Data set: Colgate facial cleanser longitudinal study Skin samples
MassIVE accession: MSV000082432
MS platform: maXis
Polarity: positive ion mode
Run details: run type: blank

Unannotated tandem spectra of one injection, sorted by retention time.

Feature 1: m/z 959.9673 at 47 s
peakList = [
    (251.954,9),
    (313.902,7),
    (486.686,9),
    (602.925,4),
    (657.971,4),
    (668.695,6),
    (691.385,6),
    (825.976,7),
    (941.006,6),
    (958.007,9),
    (959.961,100)
]

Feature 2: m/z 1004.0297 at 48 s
peakList = [
    (387.903,2),
    (410.801,5),
    (479.094,2),
    (514.945,8),
    (692.938,6),
    (732.311,5),
    (770.512,5),
    (842.638,5),
    (860.464,5),
    (915.469,2),
    (943.988,100),
    (944.990,37),
    (973.122,5)
]

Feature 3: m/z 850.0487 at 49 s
peakList = [
    (299.926,11),
    (353.168,6),
    (359.965,6),
    (431.940,7),
    (460.985,5),
    (523.955,9),
    (543.953,15),
    (553.015,6),
    (563.964,6),
    (655.973,18),
    (675.973,12),
    (696.003,9),
    (807.907,5),
    (807.999,100),
    (808.995,6),
    (809.044,6),
    (809.996,9),
    (850.049,37)
]

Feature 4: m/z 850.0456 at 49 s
peakList = [
    (227.934,4),
    (248.920,10),
    (254.963,4),
    (267.014,6),
    (304.935,4),
    (339.945,7),
    (350.970,4),
    (411.940,5),
    (411.965,4),
    (442.003,6),
    (557.377,4),
    (563.960,8),
    (655.991,5),
    (675.976,5),
    (807.996,100),
    (809.010,28),
    (810.028,3),
    (850.039,19)
]

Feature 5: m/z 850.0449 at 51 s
peakList = [
    (227.931,5),
    (237.945,4),
    (245.927,4),
    (247.934,4),
    (254.976,5),
    (319.932,5),
    (339.950,4),
    (359.951,4),
    (451.960,5),
    (552.006,5),
    (563.988,4),
    (610.086,4),
    (635.987,7),
    (675.992,18),
    (808.004,100),
    (808.999,10),
    (809.990,4),
    (850.052,40)
]

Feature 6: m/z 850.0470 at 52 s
peakList = [
    (173.990,6),
    (225.927,6),
    (227.928,7),
    (236.953,4),
    (295.938,5),
    (319.935,5),
    (329.968,4),
    (337.118,4),
    (359.940,8),
    (410.996,5),
    (411.949,7),
    (451.960,5),
    (471.958,7),
    (563.974,9),
    (675.986,14),
    (808.001,100),
    (809.004,20),
    (850.048,56)
]

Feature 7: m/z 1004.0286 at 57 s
peakList = [
    (361.081,8),
    (470.123,5),
    (527.087,7),
    (540.508,12),
    (606.984,6),
    (622.052,4),
    (624.903,2),
    (677.972,6),
    (773.075,4),
    (922.057,3),
    (931.949,2),
    (943.891,4),
    (943.990,100),
    (944.080,5),
    (944.993,28),
    (946.020,6),
    (951.125,2),
    (1004.031,4)
]

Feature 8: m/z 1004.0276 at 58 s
peakList = [
    (282.176,5),
    (438.940,6),
    (465.737,5),
    (545.385,7),
    (682.146,6),
    (734.263,7),
    (751.348,6),
    (765.986,4),
    (775.631,4),
    (819.119,3),
    (839.307,6),
    (868.709,4),
    (916.161,7),
    (943.993,100),
    (944.997,23),
    (945.994,7),
    (946.036,6)
]

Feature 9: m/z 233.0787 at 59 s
peakList = [
    (205.170,99),
    (209.942,22),
    (215.144,100),
    (217.107,54),
    (217.145,88)
]

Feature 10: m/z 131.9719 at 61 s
peakList = [
    (90.052,100),
    (113.959,83),
    (131.974,69)
]

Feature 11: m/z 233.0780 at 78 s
peakList = [
    (212.947,22),
    (233.081,100)
]

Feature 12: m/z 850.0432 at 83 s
peakList = [
    (175.987,7),
    (227.925,6),
    (232.928,7),
    (299.924,5),
    (328.960,6),
    (351.984,6),
    (469.029,6),
    (501.003,6),
    (523.934,7),
    (543.965,8),
    (655.965,8),
    (675.990,13),
    (676.994,6),
    (807.903,7),
    (807.997,100),
    (809.003,42),
    (809.070,5),
    (850.046,49)
]

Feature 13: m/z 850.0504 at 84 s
peakList = [
    (195.996,5),
    (216.951,5),
    (238.952,4),
    (245.939,4),
    (246.927,9),
    (247.923,5),
    (248.916,6),
    (451.955,5),
    (523.952,5),
    (531.159,5),
    (583.954,6),
    (635.961,5),
    (655.957,6),
    (675.979,21),
    (695.986,8),
    (808.007,100),
    (809.004,13),
    (810.007,7)
]

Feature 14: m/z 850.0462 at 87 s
peakList = [
    (227.924,9),
    (236.961,8),
    (271.930,8),
    (324.936,9),
    (337.121,6),
    (357.962,7),
    (411.941,6),
    (434.968,7),
    (444.980,7),
    (451.948,8),
    (534.097,7),
    (584.994,6),
    (655.978,7),
    (675.977,15),
    (695.983,7),
    (808.000,100),
    (809.004,30),
    (850.051,71)
]

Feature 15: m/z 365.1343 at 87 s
peakList = [
    (99.049,17),
    (135.105,14),
    (137.131,7),
    (193.032,6),
    (359.229,7),
    (363.186,9),
    (363.251,5),
    (365.130,100)
]

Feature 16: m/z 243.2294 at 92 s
peakList = [
    (109.093,10),
    (118.973,34),
    (184.177,45),
    (201.183,33),
    (202.192,100)
]

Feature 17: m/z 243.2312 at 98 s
peakList = [
    (95.082,17),
    (124.037,12),
    (224.213,10),
    (225.182,11),
    (243.229,100)
]

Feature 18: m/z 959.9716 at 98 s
peakList = [
    (330.965,19),
    (427.915,9),
    (447.210,14),
    (481.468,28),
    (491.302,17),
    (511.156,20),
    (559.929,14),
    (646.902,9),
    (664.970,13),
    (673.937,18),
    (705.255,17),
    (749.968,16),
    (825.991,8),
    (903.012,11),
    (922.027,15),
    (942.267,19),
    (958.001,28),
    (959.963,100)
]

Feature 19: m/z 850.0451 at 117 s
peakList = [
    (155.983,5),
    (182.962,4),
    (232.924,5),
    (246.917,5),
    (252.960,5),
    (261.960,5),
    (320.903,5),
    (321.922,4),
    (339.948,6),
    (471.958,5),
    (655.967,9),
    (672.247,4),
    (675.976,12),
    (789.732,5),
    (808.000,100),
    (809.008,10),
    (810.018,5),
    (850.050,43)
]

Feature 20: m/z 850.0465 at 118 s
peakList = [
    (200.067,7),
    (206.008,7),
    (225.927,6),
    (245.939,10),
    (247.933,5),
    (256.971,5),
    (317.932,5),
    (331.221,6),
    (398.839,10),
    (432.931,6),
    (543.968,5),
    (545.986,8),
    (583.994,7),
    (589.405,5),
    (676.000,8),
    (808.002,100),
    (809.003,14),
    (850.038,39)
]

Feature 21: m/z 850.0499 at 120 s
peakList = [
    (228.904,5),
    (245.936,8),
    (289.935,12),
    (319.930,5),
    (329.959,6),
    (340.920,5),
    (342.941,5),
    (365.159,8),
    (411.944,6),
    (451.959,5),
    (452.931,7),
    (543.959,7),
    (655.861,6),
    (675.973,12),
    (696.014,8),
    (808.006,100),
    (808.954,5),
    (809.008,30)
]

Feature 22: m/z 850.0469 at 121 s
peakList = [
    (166.962,5),
    (177.046,5),
    (243.011,6),
    (248.916,5),
    (256.975,5),
    (302.935,5),
    (317.934,5),
    (319.955,5),
    (370.972,6),
    (451.968,6),
    (462.013,6),
    (563.965,5),
    (675.978,8),
    (808.011,100),
    (809.006,27),
    (809.082,8),
    (810.028,7),
    (850.047,35)
]

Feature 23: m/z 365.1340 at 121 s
peakList = [
    (206.086,82),
    (207.093,85),
    (279.102,82),
    (301.352,59),
    (305.167,87),
    (319.042,82),
    (319.146,80),
    (330.093,100),
    (343.171,94),
    (361.231,65),
    (363.172,96),
    (363.216,67)
]

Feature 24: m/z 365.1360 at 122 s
peakList = [
    (109.064,5),
    (133.979,7),
    (195.076,5),
    (232.163,3),
    (269.962,6),
    (297.171,5),
    (315.190,6),
    (320.128,6),
    (331.241,6),
    (333.168,2),
    (361.220,6),
    (363.245,4),
    (365.135,100)
]

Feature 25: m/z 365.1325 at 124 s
peakList = [
    (83.021,3),
    (150.029,4),
    (171.024,3),
    (171.786,1),
    (233.076,3),
    (249.038,3),
    (295.874,4),
    (299.147,5),
    (305.241,1),
    (340.217,3),
    (341.171,3),
    (342.171,10),
    (359.232,2),
    (360.023,2),
    (363.278,1),
    (365.137,100)
]

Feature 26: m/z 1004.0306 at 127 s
peakList = [
    (80.944,6),
    (83.023,17),
    (171.100,10),
    (281.096,9),
    (291.120,8),
    (365.101,8),
    (377.893,8),
    (694.713,8),
    (707.277,5),
    (761.902,6),
    (910.180,5),
    (922.001,10),
    (925.996,5),
    (935.397,7),
    (943.996,100),
    (944.939,8),
    (945.006,21),
    (945.983,4)
]

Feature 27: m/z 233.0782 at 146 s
peakList = [
    (139.071,75),
    (177.086,87),
    (228.978,100)
]

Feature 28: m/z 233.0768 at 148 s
peakList = [
    (143.100,7),
    (173.173,11),
    (175.028,9),
    (177.091,6),
    (217.150,11),
    (233.075,100)
]

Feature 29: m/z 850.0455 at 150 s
peakList = [
    (227.917,5),
    (245.934,6),
    (255.993,6),
    (313.211,4),
    (339.928,6),
    (412.951,10),
    (424.240,6),
    (431.951,5),
    (502.008,4),
    (564.983,6),
    (655.972,11),
    (675.987,5),
    (696.056,5),
    (788.886,4),
    (807.997,100),
    (809.002,9),
    (810.007,5),
    (850.046,55)
]

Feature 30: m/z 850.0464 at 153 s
peakList = [
    (245.940,5),
    (247.934,15),
    (248.912,7),
    (259.947,7),
    (277.210,6),
    (291.945,9),
    (328.958,5),
    (338.931,8),
    (411.924,8),
    (443.190,6),
    (451.958,8),
    (559.376,5),
    (591.370,6),
    (655.968,7),
    (675.971,15),
    (808.002,100),
    (809.009,22),
    (850.043,34)
]

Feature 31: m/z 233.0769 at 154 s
peakList = [
    (128.064,10),
    (187.040,18),
    (233.081,100)
]

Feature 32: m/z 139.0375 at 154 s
peakList = [
    (117.955,6),
    (121.026,10),
    (121.246,3),
    (139.036,100)
]

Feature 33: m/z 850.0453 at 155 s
peakList = [
    (245.943,4),
    (320.909,4),
    (329.203,6),
    (348.988,5),
    (409.931,6),
    (451.947,9),
    (523.948,4),
    (523.982,9),
    (536.969,4),
    (615.415,4),
    (655.954,5),
    (675.982,6),
    (696.002,10),
    (696.987,6),
    (808.002,100),
    (808.996,18),
    (809.999,4),
    (850.052,62)
]

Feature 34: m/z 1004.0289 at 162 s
peakList = [
    (158.058,7),
    (170.963,3),
    (238.155,4),
    (311.184,7),
    (314.214,7),
    (334.906,7),
    (419.226,7),
    (482.295,6),
    (586.930,5),
    (723.145,7),
    (841.846,4),
    (943.990,100),
    (945.014,13),
    (945.139,2),
    (945.384,2),
    (946.044,3),
    (947.193,5),
    (970.045,3)
]

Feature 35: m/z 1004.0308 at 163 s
peakList = [
    (84.079,9),
    (167.999,8),
    (223.092,9),
    (293.171,8),
    (303.184,6),
    (357.940,8),
    (390.921,12),
    (416.976,7),
    (460.857,8),
    (655.380,8),
    (770.296,6),
    (852.861,7),
    (907.046,6),
    (922.026,6),
    (943.995,100),
    (944.934,10),
    (944.993,22),
    (945.993,31)
]

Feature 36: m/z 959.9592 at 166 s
peakList = [
    (377.114,36),
    (380.846,44),
    (424.472,42),
    (433.265,32),
    (433.479,55),
    (476.280,28),
    (551.779,58),
    (555.404,63),
    (565.976,68),
    (634.849,30),
    (640.562,33),
    (657.978,34),
    (683.607,35),
    (757.724,50),
    (836.877,32),
    (941.474,42),
    (949.992,41),
    (957.999,100)
]

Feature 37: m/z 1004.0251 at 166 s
peakList = [
    (247.067,12),
    (275.125,7),
    (443.066,9),
    (494.348,5),
    (504.007,3),
    (585.014,7),
    (675.018,9),
    (730.022,7),
    (789.979,8),
    (830.576,13),
    (840.824,5),
    (880.151,5),
    (903.052,5),
    (921.992,11),
    (943.984,100),
    (944.920,4),
    (944.997,33),
    (966.292,4)
]

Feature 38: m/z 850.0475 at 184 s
peakList = [
    (165.940,7),
    (183.100,7),
    (234.975,8),
    (267.013,8),
    (315.072,7),
    (318.926,7),
    (319.933,10),
    (359.947,12),
    (375.768,8),
    (460.967,7),
    (583.984,8),
    (655.994,8),
    (675.984,26),
    (677.000,8),
    (808.002,100),
    (808.998,40),
    (810.020,7),
    (850.052,50)
]

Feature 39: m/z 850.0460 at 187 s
peakList = [
    (235.991,6),
    (320.910,7),
    (359.920,6),
    (359.945,9),
    (366.279,5),
    (392.084,6),
    (411.931,5),
    (451.972,5),
    (543.950,10),
    (563.962,11),
    (583.973,5),
    (655.976,7),
    (675.988,12),
    (695.979,9),
    (808.003,100),
    (808.998,15),
    (810.023,13),
    (850.048,32)
]

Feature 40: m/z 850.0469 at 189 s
peakList = [
    (245.936,7),
    (272.917,7),
    (295.191,5),
    (299.937,13),
    (319.924,6),
    (320.917,7),
    (338.916,6),
    (377.789,5),
    (395.397,6),
    (411.952,9),
    (543.981,11),
    (549.389,6),
    (588.857,6),
    (675.976,12),
    (808.000,100),
    (808.996,19),
    (813.297,6),
    (850.044,56)
]

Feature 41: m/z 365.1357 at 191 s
peakList = [
    (133.083,14),
    (192.138,11),
    (277.089,10),
    (279.163,10),
    (317.200,14),
    (319.148,8),
    (321.196,11),
    (334.264,12),
    (335.225,6),
    (339.240,11),
    (363.175,7),
    (365.136,100)
]

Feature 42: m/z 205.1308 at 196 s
peakList = [
    (85.025,100),
    (161.098,89),
    (178.117,80)
]

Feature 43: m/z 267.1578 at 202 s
peakList = [
    (106.023,30),
    (151.118,7),
    (181.159,21),
    (226.094,25),
    (229.210,24),
    (232.101,14),
    (234.902,13),
    (237.213,9),
    (247.096,16),
    (247.264,5),
    (256.946,13),
    (267.160,100)
]

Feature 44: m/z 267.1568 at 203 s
peakList = [
    (179.069,16),
    (227.196,15),
    (231.137,27),
    (267.155,100)
]

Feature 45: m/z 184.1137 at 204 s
peakList = [
    (79.020,14),
    (97.968,16),
    (123.120,18),
    (125.060,14),
    (143.088,12),
    (159.966,22),
    (161.095,55),
    (177.977,33),
    (179.109,11),
    (184.113,100)
]

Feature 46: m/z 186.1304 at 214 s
peakList = [
    (75.025,13),
    (111.079,6),
    (127.096,3),
    (144.089,13),
    (163.113,100),
    (164.113,8),
    (165.108,6),
    (181.121,7),
    (186.128,23)
]

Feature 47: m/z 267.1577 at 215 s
peakList = [
    (107.078,4),
    (121.063,20),
    (123.119,16),
    (149.126,29),
    (170.126,18),
    (175.073,20),
    (181.159,19),
    (209.073,21),
    (210.088,18),
    (239.971,12),
    (267.155,100)
]

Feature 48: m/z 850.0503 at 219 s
peakList = [
    (227.932,7),
    (235.976,7),
    (245.936,9),
    (269.952,10),
    (297.930,7),
    (319.945,8),
    (321.923,7),
    (339.938,15),
    (373.988,8),
    (410.002,10),
    (471.937,8),
    (501.022,8),
    (544.977,10),
    (677.028,8),
    (807.900,7),
    (808.003,100),
    (809.000,12),
    (850.043,46)
]

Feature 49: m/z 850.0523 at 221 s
peakList = [
    (226.916,7),
    (246.923,8),
    (267.121,6),
    (340.926,8),
    (386.993,5),
    (429.939,7),
    (431.944,11),
    (442.985,8),
    (451.963,6),
    (543.789,6),
    (543.945,8),
    (563.963,13),
    (675.971,15),
    (676.015,7),
    (807.995,100),
    (809.017,27),
    (809.996,6),
    (850.045,57)
]

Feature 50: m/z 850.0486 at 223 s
peakList = [
    (245.938,6),
    (248.915,6),
    (281.179,6),
    (299.924,10),
    (395.907,4),
    (431.958,6),
    (451.959,6),
    (495.917,6),
    (563.969,4),
    (635.964,5),
    (655.977,5),
    (665.018,4),
    (675.999,13),
    (808.003,100),
    (808.325,5),
    (809.016,8),
    (810.013,4),
    (850.049,28)
]

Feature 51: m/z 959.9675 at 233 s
peakList = [
    (257.000,17),
    (287.192,14),
    (306.992,14),
    (441.808,7),
    (460.943,22),
    (480.486,13),
    (502.117,7),
    (533.098,13),
    (554.841,16),
    (565.994,20),
    (714.824,15),
    (770.003,8),
    (901.977,12),
    (902.013,14),
    (903.167,15),
    (932.449,7),
    (957.971,9),
    (959.975,100)
]

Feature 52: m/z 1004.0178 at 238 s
peakList = [
    (153.078,8),
    (218.086,11),
    (313.210,7),
    (391.992,5),
    (549.816,5),
    (601.912,7),
    (621.441,5),
    (692.725,6),
    (718.332,5),
    (732.062,7),
    (777.055,10),
    (799.679,9),
    (943.996,100),
    (944.644,7),
    (944.961,14),
    (945.002,22),
    (946.006,10),
    (1001.299,9)
]

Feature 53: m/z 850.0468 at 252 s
peakList = [
    (227.921,12),
    (228.911,7),
    (242.994,7),
    (245.933,13),
    (288.009,9),
    (483.010,7),
    (543.958,8),
    (552.019,10),
    (563.947,8),
    (565.988,6),
    (655.981,8),
    (675.997,18),
    (695.995,6),
    (735.017,7),
    (806.767,7),
    (808.002,100),
    (809.002,30),
    (850.049,21)
]

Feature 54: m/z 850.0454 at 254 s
peakList = [
    (227.934,12),
    (241.953,5),
    (267.999,7),
    (270.987,5),
    (320.146,6),
    (320.919,10),
    (359.956,6),
    (360.932,6),
    (383.936,6),
    (452.946,8),
    (471.959,6),
    (564.945,6),
    (655.981,6),
    (675.988,12),
    (676.984,6),
    (807.998,100),
    (809.008,16),
    (850.053,30)
]

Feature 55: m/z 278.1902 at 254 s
peakList = [
    (105.071,9),
    (165.072,7),
    (191.082,7),
    (192.091,8),
    (203.079,2),
    (204.086,5),
    (207.103,7),
    (215.138,7),
    (233.135,16),
    (234.133,5),
    (235.141,8),
    (241.152,6),
    (273.132,7),
    (278.193,100)
]

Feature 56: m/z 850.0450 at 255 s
peakList = [
    (231.913,5),
    (236.968,7),
    (246.917,4),
    (268.934,6),
    (299.923,7),
    (338.927,7),
    (370.983,5),
    (431.962,8),
    (461.992,5),
    (472.990,5),
    (523.960,5),
    (563.973,10),
    (613.419,4),
    (676.995,4),
    (695.972,6),
    (807.994,100),
    (809.013,13),
    (850.053,30)
]

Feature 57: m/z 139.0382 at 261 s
peakList = [
    (80.946,22),
    (121.026,100),
    (139.036,87)
]

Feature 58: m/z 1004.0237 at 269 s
peakList = [
    (82.943,7),
    (196.105,6),
    (265.180,6),
    (286.869,6),
    (311.194,13),
    (312.159,6),
    (315.191,6),
    (367.211,5),
    (376.859,9),
    (401.889,5),
    (453.812,6),
    (540.883,7),
    (718.760,5),
    (746.864,6),
    (862.116,10),
    (943.996,100),
    (944.988,23),
    (945.981,7)
]

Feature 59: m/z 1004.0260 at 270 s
peakList = [
    (197.975,7),
    (223.085,9),
    (283.108,9),
    (389.126,7),
    (469.789,8),
    (470.236,9),
    (472.886,6),
    (570.714,7),
    (573.625,11),
    (639.070,8),
    (686.105,7),
    (856.797,5),
    (921.993,6),
    (943.992,100),
    (944.996,18),
    (946.005,6),
    (946.983,6),
    (987.142,7)
]

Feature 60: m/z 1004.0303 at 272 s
peakList = [
    (173.080,9),
    (233.114,7),
    (314.895,3),
    (315.198,7),
    (327.971,7),
    (342.208,8),
    (351.210,8),
    (375.204,6),
    (395.173,8),
    (422.891,4),
    (469.090,5),
    (943.872,5),
    (943.989,100),
    (944.986,22),
    (945.844,12),
    (945.997,4),
    (947.000,6),
    (969.190,3)
]
